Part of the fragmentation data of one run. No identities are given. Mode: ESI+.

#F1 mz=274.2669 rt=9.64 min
strong (>30%): 274.2668
medium (5-30%): 88.0669 106.0793 120.0755 147.0774 151.0750 191.0735 205.0784 231.1102 232.0827 255.2547 256.2583 257.2646 259.1350

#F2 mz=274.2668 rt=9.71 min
strong (>30%): 274.2677
medium (5-30%): 80.9357 85.0231 88.0577 128.1041 132.0372 182.1579 244.1598 256.1073 256.2234 272.7287

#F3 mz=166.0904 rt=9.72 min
strong (>30%): 120.0772 124.0821 166.0869
medium (5-30%): 82.0257 83.0546 93.0639 95.0577 103.0482 107.0889 118.9416 122.0893 125.0817 125.1034 137.0737 139.0840 139.1248 148.0823 148.1084 149.0772

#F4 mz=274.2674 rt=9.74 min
strong (>30%): 274.2650
medium (5-30%): 88.0684 106.0813 165.0508 230.2435 254.2435 256.2508 257.0911 257.2637

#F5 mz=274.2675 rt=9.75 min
strong (>30%): 274.2686
medium (5-30%): 88.0741 102.0895 106.0840 203.1032 217.0896 230.1284 235.1067 259.1362
weak (<5%): 80.9448

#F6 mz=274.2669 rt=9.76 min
strong (>30%): 274.2648
medium (5-30%): 256.2595
weak (<5%): 103.0476

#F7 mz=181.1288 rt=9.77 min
strong (>30%): 153.1373 181.1288
medium (5-30%): 105.0274 111.0884 118.9654 124.0433 124.0901 138.0885 142.0603 163.0824 164.0638

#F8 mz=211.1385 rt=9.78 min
strong (>30%): 211.1399
medium (5-30%): 81.0663 86.0939 114.0859 123.0752 129.0439 168.0703 169.0718 171.0756 183.1444 195.1279
weak (<5%): 106.0676

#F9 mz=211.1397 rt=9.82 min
strong (>30%): 211.1391
medium (5-30%): 85.0332 86.0951 98.0586 114.0857 168.0722 185.0887 195.0891
weak (<5%): 123.1139 145.0406 154.0669 155.1474 165.1093

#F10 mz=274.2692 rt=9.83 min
strong (>30%): 274.2693
medium (5-30%): 102.0879 113.0269 166.0634 179.1027 181.0775 181.0980 190.1531 230.2433 256.1006 256.2562 259.1507 272.1464

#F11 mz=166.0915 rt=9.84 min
strong (>30%): 120.0777 124.0833 166.0919
medium (5-30%): 83.0584 95.0559 123.0805 136.9573 137.1060 138.0913 147.0896 148.0813 149.9679 150.1093

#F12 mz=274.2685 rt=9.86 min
strong (>30%): 274.2704
medium (5-30%): 113.0301 140.0798 147.0876 157.0622 186.1225 244.1275 255.1240 259.1379 263.9642 265.1959

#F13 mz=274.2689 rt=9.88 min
strong (>30%): 274.2702
medium (5-30%): 86.0585 88.0696 103.0904 106.0849 202.0768 232.0676 245.1812
weak (<5%): 187.1398

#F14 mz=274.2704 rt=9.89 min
strong (>30%): 274.2690
medium (5-30%): 80.9451 102.0903 130.0867 147.0902 189.0481 231.0699 259.1461
weak (<5%): 150.1037 161.1036 231.1208 256.2688

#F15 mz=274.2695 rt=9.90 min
strong (>30%): 274.2693
medium (5-30%): 85.0989 88.0692 141.0631 190.0673 201.1661 256.2549

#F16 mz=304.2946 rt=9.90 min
strong (>30%): 91.0517 304.2935
medium (5-30%): 82.9522 125.0689 130.0463 138.1267 170.1003 212.2338 215.1376 221.1344 222.9693 260.1751 302.2448 302.2767 302.3020 302.3171

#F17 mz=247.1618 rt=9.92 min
strong (>30%): 124.0849
medium (5-30%): 80.9462 125.0719 128.9900 148.0848 158.0467 159.1137 190.1264 192.1256 206.1398

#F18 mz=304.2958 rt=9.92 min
strong (>30%): 91.0500 302.3022 304.2970
medium (5-30%): 113.0582 212.2337 226.9815 233.1064 302.2372
weak (<5%): 236.1006 284.2945 296.0492 302.1908

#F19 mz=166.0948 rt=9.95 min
strong (>30%): 124.0830 166.0959
medium (5-30%): 81.0387 83.0592 103.0425 120.0773 125.0832 138.0992 139.1219
weak (<5%): 148.1127

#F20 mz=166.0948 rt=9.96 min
strong (>30%): 124.0864 166.0939
medium (5-30%): 83.0546 111.0418 120.0749 123.0778 125.0688 125.0878 139.1190 147.0676
weak (<5%): 126.1205 136.0923 149.0549

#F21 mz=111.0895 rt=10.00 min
strong (>30%): 111.0901
medium (5-30%): 99.5097

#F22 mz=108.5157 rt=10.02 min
strong (>30%): 88.0035 96.0162 97.0058 98.0077 106.0136 107.0113
medium (5-30%): 86.0042 87.0030

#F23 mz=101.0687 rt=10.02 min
strong (>30%): 88.9993 98.0056
medium (5-30%): 79.0155 79.9955 97.0065 99.0052 101.0688
weak (<5%): 86.0980 87.9991 90.9993 94.9416 97.0272

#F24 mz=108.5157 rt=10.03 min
strong (>30%): 87.0017 88.0021 96.0080 97.0082 106.0118
medium (5-30%): 77.9958 89.0030 90.9454 93.0238 95.0099 98.0101 99.0029 100.0120 105.0118 107.0134
weak (<5%): 76.9422 86.0055 91.9358 93.0449 102.9552

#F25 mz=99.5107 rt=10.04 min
strong (>30%): 97.0081
medium (5-30%): 78.9966 88.0027 89.0015 98.0050
weak (<5%): 74.9347 87.0051 92.0364 96.0090 97.9102

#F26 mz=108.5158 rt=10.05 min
strong (>30%): 87.0021 96.0075
medium (5-30%): 77.9972 86.0035 95.0096 97.0080 98.0102 105.0129 106.0134
weak (<5%): 76.9992 87.9959 88.0644 88.9946 89.9925 90.9438 94.0124 97.1051 98.9490 99.9442 100.0032 101.0127 107.0133

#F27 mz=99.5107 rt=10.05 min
strong (>30%): 88.0025 96.0073 97.0079
medium (5-30%): 87.0024 88.9996 98.0064
weak (<5%): 78.9964 83.9955 88.1114 90.9469 97.1333

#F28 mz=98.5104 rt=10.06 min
strong (>30%): 87.0024 96.0077
medium (5-30%): 88.0015 97.0083
weak (<5%): 77.9974 78.9978 82.9939 86.0101 88.0201 88.9206 89.0001 89.9130 90.9440 95.0083 95.9799

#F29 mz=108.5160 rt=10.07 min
strong (>30%): 87.0024 96.0076
medium (5-30%): 77.9970 86.0048 105.0132
weak (<5%): 88.0007 94.0118 95.0096 98.0143 99.0113 99.9435 104.0121

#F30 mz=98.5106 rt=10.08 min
strong (>30%): 87.0027 96.0077
medium (5-30%): 97.0087
weak (<5%): 77.9962 82.9941 86.0059 88.0014 88.0234 88.9988 90.9453 95.0110

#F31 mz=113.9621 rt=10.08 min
strong (>30%): 90.9462 113.9619
medium (5-30%): 100.9424 108.9572
weak (<5%): 74.9363 80.9943 90.9827 91.9455 92.9461 99.0037 100.0044 102.9415 108.0094 109.0040 110.9591 111.9951

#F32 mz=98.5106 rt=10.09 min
strong (>30%): 87.0030 96.0078
medium (5-30%): 97.0099
weak (<5%): 77.9986 86.0030 88.0037 88.0248 88.9522 90.9468 92.9076 95.0104

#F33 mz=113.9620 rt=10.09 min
strong (>30%): 90.9462 113.9619
medium (5-30%): 100.9414 108.9567
weak (<5%): 91.9459 92.9456 99.0049 109.0101 111.0131

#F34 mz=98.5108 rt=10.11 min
strong (>30%): 87.0029 96.0078
weak (<5%): 77.9976 86.0051 88.0023 90.9468 95.0109 97.0078

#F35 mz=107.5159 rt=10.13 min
strong (>30%): 86.0051 95.0104 96.0064
medium (5-30%): 85.0046 87.0013 88.9287 93.0176 98.0170 104.0144
weak (<5%): 80.0464 86.0777 90.9475 96.9923 97.9499 105.0147

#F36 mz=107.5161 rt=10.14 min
strong (>30%): 86.0052 87.0018 95.0108
medium (5-30%): 77.0898 88.9382 90.9375 93.0164 96.0081 97.9514 99.9475 104.0121
weak (<5%): 76.9994

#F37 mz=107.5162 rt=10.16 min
strong (>30%): 86.0060 87.0031 95.0104 96.0080
medium (5-30%): 77.0031 82.9789 86.0849 88.9321 88.9502 90.9026 94.9900 95.0472 97.9451 104.0126 105.0149

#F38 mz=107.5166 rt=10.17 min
strong (>30%): 86.0057 87.0024 95.0091
medium (5-30%): 84.0116 87.1184 88.9547 90.9006 93.0202 96.0085 97.0035 97.9513 102.0258 104.0147 105.0144

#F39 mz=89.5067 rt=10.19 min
strong (>30%): 87.0029
medium (5-30%): 77.9977
weak (<5%): 78.0315 86.0056 87.0430 87.0770 88.0017

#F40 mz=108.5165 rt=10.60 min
strong (>30%): 87.0028 96.0090 105.0133
medium (5-30%): 81.0556 82.0645 86.0070 88.9472

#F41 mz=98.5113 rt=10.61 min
strong (>30%): 87.0040 96.0078
medium (5-30%): 90.9473

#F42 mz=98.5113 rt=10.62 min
strong (>30%): 87.0041 96.0085
medium (5-30%): 79.0125 86.0055 88.0012 88.0217 90.9477 91.1227

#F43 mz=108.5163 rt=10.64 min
strong (>30%): 87.0031 95.0117 96.0084
medium (5-30%): 89.9377 99.0142 105.0123

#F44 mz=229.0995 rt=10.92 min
strong (>30%): 128.9487 146.9588 181.0919 181.9510 186.9543 204.9652
medium (5-30%): 86.1051 90.9455 115.9780 117.9426 118.9536 127.0030 128.8993 135.9423 145.9325 154.0719 157.9895 159.9699 164.9442 183.1155 205.0696 209.0937

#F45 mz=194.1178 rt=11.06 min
strong (>30%): 135.0448 194.1140
medium (5-30%): 82.0634 98.0573 100.9674 118.9407 119.9778 124.1089 135.0908 137.9519 141.9689 149.0816 149.9980 154.0729 160.9118 166.9754 169.1278 174.0620 177.0039 177.0998 185.0262 191.0733

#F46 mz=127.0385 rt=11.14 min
strong (>30%): 127.0370
medium (5-30%): 83.0485 84.9628 102.9702

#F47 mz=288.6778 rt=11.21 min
strong (>30%): 110.0699 116.0697 223.1508 251.1478
medium (5-30%): 86.0938 95.0569 111.0709 120.0794 178.1337 189.2356 194.1154 206.1348 212.1538 218.1353 220.0425 224.1574 227.1726 232.9652 234.1144 247.0151 251.1826 282.0750

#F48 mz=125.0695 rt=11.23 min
strong (>30%): 125.0692
medium (5-30%): 83.0465 84.9563 99.9463 109.0322 110.0094

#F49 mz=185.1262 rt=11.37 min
strong (>30%): 161.0949 185.1282
medium (5-30%): 81.0685 86.0992 89.0378 95.0164 111.0347 112.1088 114.0848 115.0566 139.0373 140.1070 143.0903 143.9033 163.1145 164.1121 170.0493 173.0779 176.0593 179.9591 181.9454 182.0804

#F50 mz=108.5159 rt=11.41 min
strong (>30%): 87.0007 96.0079
medium (5-30%): 95.0109 102.9901

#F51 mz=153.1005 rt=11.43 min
strong (>30%): 123.0897 135.0908 153.0992
medium (5-30%): 92.0512 110.0590 136.0925
weak (<5%): 95.0578 111.0602 121.0748 135.0551 135.9452

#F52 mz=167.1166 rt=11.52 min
strong (>30%): 139.1191 167.1155
medium (5-30%): 84.9450 96.0789 102.9716 110.0719 115.0088 124.0959 125.0779 133.0695 137.1078 139.0790 148.0677 149.1001 149.1290

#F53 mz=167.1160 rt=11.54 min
strong (>30%): 167.1160
medium (5-30%): 82.9353 120.0770 122.0585 125.0680 136.1028 136.9523 139.0844 139.1249 145.0557 147.1951 149.0186 154.0670

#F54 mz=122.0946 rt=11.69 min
strong (>30%): 105.0665
medium (5-30%): 83.0600 105.0422 122.0929
weak (<5%): 94.0572

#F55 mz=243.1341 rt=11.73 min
strong (>30%): 84.0778 154.0678 225.1313 225.1592 243.1349
medium (5-30%): 86.0925 98.0598 99.0578 113.0338 120.0602 120.0786 122.0718 124.0754 131.0628 140.9926 141.1007 152.1376 153.0604 181.0939 181.9684 201.0688 224.1481

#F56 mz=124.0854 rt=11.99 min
strong (>30%): 124.0845
medium (5-30%): 74.9349
weak (<5%): 105.0666 109.0705 116.9709

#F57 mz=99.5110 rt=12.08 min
strong (>30%): 97.0073
medium (5-30%): 88.0037 88.1076 96.0077

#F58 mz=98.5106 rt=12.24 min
strong (>30%): 87.0035 96.0077
medium (5-30%): 86.0048 89.0189 90.9469 95.0103

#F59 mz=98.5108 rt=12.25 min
strong (>30%): 87.0030 96.0082
medium (5-30%): 74.9368 86.0064 88.0021 96.1115
weak (<5%): 77.9988 89.9443 90.9471

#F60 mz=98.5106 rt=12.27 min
strong (>30%): 87.0023 96.0081
medium (5-30%): 77.9944 86.8982 88.0051 90.9471 97.0092
weak (<5%): 96.1327

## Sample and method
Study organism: Escherichia coli
Mass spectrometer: maXis 4G
Medium: tryptic soy broth
Material: culture supernatant
Extract: solid-phase extraction, methanol eluate
Data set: AMG Bloom Attack
